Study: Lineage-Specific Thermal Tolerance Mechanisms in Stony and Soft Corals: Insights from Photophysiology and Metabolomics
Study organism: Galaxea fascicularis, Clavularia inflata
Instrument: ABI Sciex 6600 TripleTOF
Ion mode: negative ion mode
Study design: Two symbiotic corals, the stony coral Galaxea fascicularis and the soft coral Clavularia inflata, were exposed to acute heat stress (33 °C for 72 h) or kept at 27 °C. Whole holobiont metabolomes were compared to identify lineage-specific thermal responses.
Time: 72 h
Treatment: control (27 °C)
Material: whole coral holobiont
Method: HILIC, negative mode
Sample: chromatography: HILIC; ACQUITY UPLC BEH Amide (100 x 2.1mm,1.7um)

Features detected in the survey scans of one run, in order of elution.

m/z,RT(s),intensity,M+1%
576.282,180,1.0e4,-
426.232,180,9.2e3,-
683.184,180,9.0e3,-
505.298,180,8.4e3,-
196.060,180,5.8e3,-
1027.525,180,4.7e3,-
545.188,180,4.6e3,-
370.158,180,3.9e3,-
457.298,180,3.4e3,-
504.210,180,2.7e3,-
502.290,180,2.3e3,-
885.544,180,4.5e4,51
881.514,180,3.8e4,53
516.313,180,3.7e4,31
522.268,180,3.4e4,28
574.210,180,3.1e4,-
883.528,180,2.2e4,42
576.208,180,2.2e4,22
562.229,180,2.1e4,36
987.575,180,2.1e4,57
512.200,180,1.9e4,43
959.544,180,1.7e4,71
405.095,180,1.7e4,-
462.837,180,1.5e4,28
334.059,180,1.4e4,-
342.166,180,1.4e4,-
600.376,180,1.2e4,-
503.284,180,1.2e4,44
857.514,180,1.1e4,37
291.061,180,1.0e4,-
855.496,180,1.0e4,45
338.102,180,9.8e3,-
142.050,180,9.1e3,-
355.174,180,9.0e3,-
975.522,180,8.6e3,-
1025.521,180,8.4e3,-
707.238,180,7.4e3,-
587.206,180,6.9e3,-
400.189,180,5.9e3,-
371.093,180,5.8e3,-
